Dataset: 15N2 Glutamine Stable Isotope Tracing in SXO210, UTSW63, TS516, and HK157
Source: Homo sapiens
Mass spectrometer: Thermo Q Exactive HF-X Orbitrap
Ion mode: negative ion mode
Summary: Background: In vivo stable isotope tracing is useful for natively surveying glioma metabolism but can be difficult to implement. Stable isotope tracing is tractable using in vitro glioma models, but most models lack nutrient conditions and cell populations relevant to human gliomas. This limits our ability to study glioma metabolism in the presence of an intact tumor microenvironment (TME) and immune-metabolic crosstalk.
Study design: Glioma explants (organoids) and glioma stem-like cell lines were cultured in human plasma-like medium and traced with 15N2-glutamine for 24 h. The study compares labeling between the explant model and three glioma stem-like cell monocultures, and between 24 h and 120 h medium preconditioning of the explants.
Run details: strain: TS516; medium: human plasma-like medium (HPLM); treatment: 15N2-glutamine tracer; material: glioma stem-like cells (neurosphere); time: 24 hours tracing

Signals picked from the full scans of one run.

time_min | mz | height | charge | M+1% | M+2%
8.00 | 286.078 | 7.3e4 | - | - | -
8.00 | 114.032 | 7.3e4 | - | - | -
8.00 | 204.913 | 6.2e4 | - | - | -
8.00 | 238.910 | 5.8e4 | - | - | -
8.00 | 204.970 | 5.7e4 | - | - | -
8.00 | 239.077 | 5.5e4 | - | - | -
8.00 | 220.887 | 5.3e4 | - | - | -
8.00 | 236.918 | 5.0e4 | - | - | -
8.00 | 167.023 | 4.8e4 | - | - | -
8.00 | 223.020 | 4.3e4 | - | - | -
8.00 | 254.961 | 4.3e4 | - | - | -
8.00 | 280.957 | 4.1e4 | - | - | -
8.00 | 190.999 | 4.1e4 | - | - | -
8.00 | 222.936 | 3.9e4 | - | - | -
8.00 | 196.983 | 3.8e4 | - | - | -
8.00 | 292.891 | 3.7e4 | - | - | -
8.02 | 114.019 | 4.1e5 | - | - | -
8.02 | 173.957 | 2.1e5 | - | - | -
8.02 | 243.029 | 1.2e5 | - | - | -
8.02 | 340.924 | 8.2e4 | - | - | -
8.02 | 262.955 | 7.5e4 | - | - | -
8.02 | 246.981 | 5.9e4 | - | - | -
8.02 | 115.016 | 5.4e4 | - | - | -
8.02 | 101.042 | 3.9e4 | - | - | -
8.02 | 176.983 | 3.9e4 | - | - | -
8.02 | 160.949 | 3.6e4 | - | - | -
8.02 | 204.005 | 3.6e4 | - | - | -
8.04 | 231.018 | 3.7e5 | - | - | -
8.04 | 166.054 | 2.6e5 | - | - | -
8.04 | 311.109 | 1.3e5 | - | - | -
8.04 | 305.011 | 1.2e5 | - | - | -
8.04 | 95.980 | 1.1e5 | - | - | -
8.04 | 114.980 | 6.8e4 | - | - | -
8.04 | 176.056 | 5.6e4 | - | - | -
8.04 | 204.070 | 5.2e4 | - | - | -
8.04 | 121.004 | 5.2e4 | - | - | -
8.04 | 137.996 | 5.1e4 | - | - | -
8.04 | 74.962 | 5.0e4 | - | - | -
8.04 | 252.016 | 4.6e4 | - | - | -
8.06 | 75.022 | 1.5e5 | - | - | -
8.06 | 170.997 | 7.8e4 | - | - | -
8.06 | 204.988 | 7.6e4 | - | - | -
8.06 | 331.071 | 7.4e4 | - | - | -
8.06 | 450.040 | 5.4e4 | - | - | -
8.06 | 333.971 | 3.9e4 | - | - | -
8.06 | 180.952 | 3.7e4 | - | - | -
8.08 | 218.035 | 3.0e5 | - | - | -
8.08 | 306.064 | 1.5e5 | - | - | -
8.08 | 429.055 | 1.1e5 | - | - | -
8.08 | 182.032 | 8.8e4 | - | - | -
8.08 | 131.048 | 8.2e4 | - | - | -
8.08 | 282.033 | 8.0e4 | - | - | -
8.08 | 360.010 | 7.0e4 | - | - | -
8.08 | 169.030 | 7.0e4 | - | - | -
8.08 | 275.054 | 6.6e4 | - | - | -
8.08 | 114.936 | 6.1e4 | - | - | -
8.08 | 257.090 | 4.6e4 | - | - | -
8.08 | 141.013 | 3.8e4 | - | - | -
8.08 | 239.059 | 3.8e4 | - | - | -
8.08 | 169.011 | 3.7e4 | - | - | -
8.10 | 76.970 | 2.1e5 | - | - | -
8.10 | 305.044 | 2.0e5 | - | - | -
8.10 | 368.037 | 1.9e5 | - | - | -
8.10 | 367.105 | 1.4e5 | - | - | -
8.10 | 95.962 | 9.8e4 | - | - | -
8.10 | 152.011 | 8.8e4 | - | - | -
8.10 | 231.098 | 7.9e4 | - | - | -
8.10 | 220.032 | 7.8e4 | - | - | -
8.10 | 85.004 | 6.5e4 | - | - | -
8.10 | 95.976 | 6.4e4 | - | - | -
8.10 | 155.009 | 5.9e4 | - | - | -
8.10 | 406.022 | 5.1e4 | - | - | -
8.10 | 246.020 | 4.5e4 | - | - | -
8.10 | 261.036 | 4.2e4 | - | - | -
8.12 | 122.985 | 5.5e5 | - | - | -
8.12 | 203.067 | 5.3e5 | - | - | -
8.12 | 244.059 | 4.6e5 | - | - | -
8.12 | 178.972 | 1.8e5 | - | - | -
8.12 | 134.047 | 1.4e5 | - | - | -
8.12 | 404.014 | 1.0e5 | - | - | -
8.12 | 280.035 | 8.9e4 | - | - | -
8.12 | 76.521 | 8.7e4 | - | - | -
8.12 | 397.114 | 6.8e4 | - | - | -
8.12 | 444.032 | 6.3e4 | - | - | -
8.12 | 307.103 | 5.9e4 | - | - | -
8.12 | 241.012 | 5.3e4 | - | - | -
8.12 | 385.111 | 4.7e4 | - | - | -
8.12 | 154.928 | 4.7e4 | - | - | -
8.12 | 366.108 | 3.7e4 | - | - | -
8.13 | 288.066 | 4.8e5 | 1 | 10 | -
8.13 | 289.063 | 2.1e5 | - | - | -
8.13 | 228.099 | 2.0e5 | - | - | -
8.13 | 529.121 | 1.9e5 | - | - | -
8.13 | 160.007 | 1.8e5 | - | - | -
8.13 | 425.146 | 1.1e5 | - | - | -
8.13 | 350.044 | 1.0e5 | - | - | -
8.13 | 366.014 | 9.8e4 | - | - | -
8.13 | 211.085 | 8.6e4 | - | - | -
8.13 | 489.142 | 8.5e4 | - | - | -
8.13 | 369.034 | 8.4e4 | - | - | -
